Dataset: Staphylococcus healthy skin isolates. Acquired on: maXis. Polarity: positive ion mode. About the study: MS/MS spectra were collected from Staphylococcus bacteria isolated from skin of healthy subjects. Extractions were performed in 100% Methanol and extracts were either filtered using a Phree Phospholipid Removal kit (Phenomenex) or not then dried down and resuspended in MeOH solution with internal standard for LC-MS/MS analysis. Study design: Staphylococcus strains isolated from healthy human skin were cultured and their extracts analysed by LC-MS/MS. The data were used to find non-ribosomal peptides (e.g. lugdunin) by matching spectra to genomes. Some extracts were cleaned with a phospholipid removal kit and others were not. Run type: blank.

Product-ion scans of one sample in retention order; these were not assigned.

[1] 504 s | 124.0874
124.1339;3
124.0883;100
124.0670;17
124.0352;6
123.9612;5
123.0850;9

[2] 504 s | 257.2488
257.2451;100
197.1177;15
149.1203;13
130.1049;18
103.0744;15
87.1123;6
85.1002;32

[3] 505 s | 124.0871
124.1133;5
124.0880;100
123.9672;10
123.0866;5

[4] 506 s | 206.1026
206.1019;100
191.1336;15
188.0581;11
173.1197;16
172.1028;22
124.0901;12

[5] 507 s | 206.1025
206.1022;100
188.0739;16
179.1261;15
172.1158;41
165.0849;16
130.1609;23
116.0586;54

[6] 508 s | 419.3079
313.2792;16
304.2821;21
303.1307;19
303.0950;15
301.1206;100
299.2198;14
284.1058;15
284.0771;25
271.2224;18
239.2276;15
221.2241;16
211.1301;17
204.1188;14
192.9041;19
170.9620;21
151.1452;14
137.1371;30
129.0526;15
111.1096;19
109.1049;42
95.0889;16
85.0999;22

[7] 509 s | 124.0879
124.0873;100
124.0411;10
123.9675;7

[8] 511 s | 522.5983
522.5925;100
520.2545;7
519.4343;5
443.3486;12
436.4959;9
381.3434;13
381.3006;10
355.0775;12
348.2144;13
347.1956;16
298.2314;18
297.2209;28
297.1787;15
289.2762;10
270.3240;14
257.2530;16
241.1536;15
189.1665;8

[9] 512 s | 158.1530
158.1563;100
112.0772;22

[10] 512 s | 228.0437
228.0462;100
211.1106;6
202.1579;2
200.1803;5
187.1991;3
181.0994;13
175.1514;5
139.0386;8
107.0872;9
95.0884;7
90.9792;9
86.0627;10

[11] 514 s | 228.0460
228.0445;100
211.1573;9
210.1843;7
209.0936;5
191.1847;9
181.0993;13
109.0973;7

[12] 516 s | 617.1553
615.5878;17
615.4417;13
614.9846;7
614.2172;11
524.3974;7
499.3930;6
414.0393;4
413.0781;6
413.0400;8
412.1183;8
412.0620;100
411.0639;24
410.1307;10
410.0636;47
404.0916;7
332.1157;4
306.8272;8
287.0087;6
269.1088;10
172.1124;14
132.0973;11

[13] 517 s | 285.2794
285.2786;100
279.9064;5
269.2463;11
269.1502;6
269.1071;10
268.1915;10
261.8956;4
249.1972;9
247.2354;6
233.9008;9
223.2012;6
219.2217;6
206.1722;9
201.1889;10
187.1791;7
173.1580;13
153.1555;9
139.1124;7
131.1029;8
111.1170;8
103.0723;31
83.0518;9

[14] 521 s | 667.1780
431.0744;17
430.0785;24
429.0854;100
373.0820;15
361.0332;10
360.0294;13
359.0291;44
357.0608;7
356.0808;16
356.0564;11
355.0693;42
341.0112;6
299.0593;17
295.1021;9
286.0063;8
285.0105;16
239.0972;16
226.0488;6
225.0468;13
221.0838;9
209.0134;7
168.0502;9

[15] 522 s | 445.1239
445.1293;27
431.0934;19
431.0647;16
430.0713;17
429.3746;30
429.0947;74
429.0206;26
427.3187;21
361.0130;16
360.0359;40
359.0331;100
333.2069;18
285.0191;21
253.1755;22
234.1307;19
226.0602;18
225.0473;53
223.0640;16
199.1278;19
167.0372;17
165.1699;22
84.0785;25

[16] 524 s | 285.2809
285.2767;100
279.9075;7
269.2217;10
267.2602;5
266.2620;7
247.2419;4
239.0198;10
228.9670;7
214.2074;8
202.2019;12
200.1596;8
188.1718;10
177.1308;4
154.1271;9
152.0998;6
135.1178;10
135.0803;12
111.0819;11
103.0787;8
101.0610;5
85.1017;12

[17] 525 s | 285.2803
285.2769;100
283.2006;25
267.2424;18
266.2550;13
253.0601;23
229.2243;20
152.1190;17
149.1291;28
101.0590;13
101.0306;21

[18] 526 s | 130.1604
130.1622;100
130.1296;13
130.0858;20
130.0511;4

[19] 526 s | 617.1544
615.5888;24
582.5002;3
531.4305;5
503.3355;6
413.0731;5
412.0638;100
411.0735;32
410.0606;14
393.6624;5
341.3095;10
327.1337;7
326.3003;12
307.9962;12
302.1678;5
301.1205;7
240.9253;7
172.1145;28
116.0552;13
107.9507;12

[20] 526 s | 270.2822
270.2834;100
228.0269;10
215.1782;12
189.1228;7
153.0923;14
97.1097;5

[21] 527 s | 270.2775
270.2802;100
111.1201;13

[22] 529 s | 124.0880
124.1316;4
124.0881;100
124.0433;5

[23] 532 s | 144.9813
144.9803;100
137.8502;5
131.9573;10
122.9651;10
121.9636;32
104.0425;14

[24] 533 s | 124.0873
124.0865;100
123.5597;7
123.1236;9
123.0922;17

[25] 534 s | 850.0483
850.0560;23
809.0110;12
807.9940;100
696.0015;7
677.0123;9
675.9713;9
583.9517;7
543.9703;9
527.0037;6
523.9729;12
452.9417;6
431.9435;8
431.9156;7
427.7359;6
371.0984;6
340.8134;7
339.9314;6
320.9124;6
319.9124;7
318.9142;9
243.9362;6
145.1074;6

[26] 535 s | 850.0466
850.0466;31
810.0054;6
809.0003;39
808.0082;100
807.9170;18
807.7078;7
711.2811;6
675.9719;26
563.9586;11
551.4935;6
543.9745;8
449.9439;6
431.9369;6
429.0943;10
411.9557;9
391.9381;7
371.1091;7
359.0457;6
309.9600;9
299.0625;9
297.9372;8
246.9544;7

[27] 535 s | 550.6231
550.6187;100
532.3143;7
531.4838;5
389.2553;12
384.9426;6
381.1413;8
333.2044;8
325.1194;11
298.3505;14
282.2852;10
271.2547;15
257.2451;9
237.1192;13
223.0646;8
198.1197;13

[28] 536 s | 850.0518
850.0460;37
808.9971;22
808.9096;13
808.5328;9
807.9930;100
766.9313;8
675.9698;18
543.9349;8
528.0484;9
504.1034;8
452.9350;9
431.9617;9
411.9182;8
404.9675;10
372.1058;9
319.9481;9
297.0690;11
256.9683;10
247.9205;8
225.9360;11
216.9613;9
175.9941;8

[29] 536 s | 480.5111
480.5048;100
465.3326;2
441.2852;3
324.9984;3
299.0598;2
257.2717;6
256.2627;9
256.2410;4
237.1662;2
229.2317;4
228.2306;7
209.1781;4

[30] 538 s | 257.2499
257.2486;100
240.2344;21
183.1382;17
181.1573;18
168.1447;20
143.1076;19
111.1096;14

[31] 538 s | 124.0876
124.0878;100
83.0587;7

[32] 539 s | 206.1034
206.1025;100
149.1343;7
116.0545;11

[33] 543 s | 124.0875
124.0861;100
123.9911;2
123.9611;13

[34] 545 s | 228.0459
228.0495;100
181.1070;16
173.0974;9
113.0323;17

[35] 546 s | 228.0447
228.0453;100
182.0999;16
181.1004;10
172.0766;16

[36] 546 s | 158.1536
158.1536;100
158.0974;12
158.0831;13
158.0426;10

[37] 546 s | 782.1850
782.1812;100
779.2406;27
593.5417;32
521.1286;29
448.1135;26
446.1179;47
374.1107;28
373.0952;68
372.1010;64
371.0871;25
360.0228;23
357.0630;67
356.0538;42
355.0619;27
301.0596;33
300.0609;28
287.0016;28
286.0012;23
283.0466;26
270.9821;26
267.9978;33
224.0633;35

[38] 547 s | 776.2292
776.2297;14
693.9917;29
519.1619;15
503.1069;22
446.1199;27
445.1130;36
430.0871;21
429.0810;17
373.0910;26
372.0960;39
371.0996;100
359.0340;17
356.0651;17
355.0707;83
301.0562;17
299.0612;60
297.0891;21
287.0122;15
285.0102;19
281.0482;15
225.0359;18
223.0636;36

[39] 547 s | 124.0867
124.4775;3
124.2617;2
124.2332;2
124.0870;100
124.0616;14
123.0904;5

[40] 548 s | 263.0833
263.0826;100
235.0889;7
220.1014;10
206.0833;14
186.9514;3

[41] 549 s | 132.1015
132.1000;100
86.0985;29

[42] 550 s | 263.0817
263.0826;100
245.1758;16
235.0893;14
216.1256;13
193.0936;8
128.9647;10

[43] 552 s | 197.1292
197.1277;100
89.0601;8

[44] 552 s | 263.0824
263.0823;100
240.8758;8
216.0752;22
192.0660;9
185.1615;15
183.1048;32

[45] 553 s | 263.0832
263.0822;100
219.0862;13
202.1357;9
191.1877;13

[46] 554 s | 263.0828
245.1098;40
217.8841;58
216.7569;31
206.0843;100
204.0921;83
132.0410;85

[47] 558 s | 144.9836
144.9800;100
128.0750;7
121.9658;44
114.9590;9
103.9558;8

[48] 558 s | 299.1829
299.1861;100
297.2485;51
282.1583;18
257.2530;19
245.2329;23
241.1554;19
238.0854;24
195.1350;25
171.1329;34
138.0910;16

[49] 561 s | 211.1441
211.1440;100
87.1021;10

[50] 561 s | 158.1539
158.1542;100
102.0920;17

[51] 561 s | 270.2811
270.2848;100
252.1989;13
228.0527;10
216.0914;12
211.1323;14
207.0016;5
137.1034;17

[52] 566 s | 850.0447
850.0418;56
808.9967;24
808.0075;100
805.4405;10
683.4459;11
675.9606;15
594.4445;13
565.4701;11
563.9248;12
543.9815;18
474.9350;12
389.0034;10
359.0321;22
299.0649;22
296.9962;12
266.9676;10
246.9740;12
235.9895;18
228.8940;13
175.1306;25
173.9937;12
117.0917;12

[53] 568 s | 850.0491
850.0431;34
809.0083;35
807.9963;100
579.5362;19
563.9672;13
503.1069;17
447.1427;11
445.1220;25
431.9661;11
429.0758;11
372.1008;34
371.0961;67
359.0320;20
357.0676;13
356.0703;21
355.0745;31
319.9408;12
301.0537;22
299.0573;25
297.0923;16
239.1008;22
232.8835;11

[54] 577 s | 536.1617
522.1428;7
521.1358;11
519.1361;19
504.1067;10
503.0982;11
491.7337;7
415.0379;10
359.0305;9
344.9761;18
326.9582;8
301.0565;22
300.0624;11
299.3014;10
299.0645;100
284.9974;8
283.1210;6
283.0446;7
282.2800;21
281.0516;20
266.9992;6
239.0909;9
167.0578;12

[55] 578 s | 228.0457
228.0438;100
208.0425;7
165.9167;5
85.0284;10

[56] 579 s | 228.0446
228.0439;100
212.1582;6
209.1379;4
186.1471;7
181.1037;9
172.1009;4
157.0035;4
155.0723;4
123.1186;6

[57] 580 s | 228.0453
228.0466;100
213.1042;7
200.0420;4
185.9796;6
181.0866;11
169.0437;5
167.0923;6
128.9652;6
128.0405;6

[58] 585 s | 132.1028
132.1037;100
121.9405;13
86.0970;14

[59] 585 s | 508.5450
508.5451;100
506.4395;3
484.0100;3
465.3644;4
327.0045;5
298.3135;5
284.2892;6
282.2787;5
271.2822;4
267.1947;4
265.1895;3
257.2601;5
256.2627;9
254.2442;7
237.1534;4
237.1154;5
226.2632;4
184.2069;3
183.2099;8
127.1496;5
117.0918;4
105.0334;5

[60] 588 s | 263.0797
246.1156;80
236.0972;78
234.8934;62
234.0723;56
219.0962;54
205.0672;78
181.0465;100
177.9608;30
109.1001;54

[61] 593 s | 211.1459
211.1475;100
198.9888;10
184.1340;7
170.0587;8
114.0865;14

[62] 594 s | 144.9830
144.9848;71
121.9673;100
118.0622;17
104.0694;23

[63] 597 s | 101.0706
101.0714;100
90.9385;5

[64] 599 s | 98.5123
97.0030;36
88.9991;14
87.0057;100
77.9938;21

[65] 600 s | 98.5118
96.9964;39
89.9543;50
88.0048;20
87.0044;100
81.9379;34
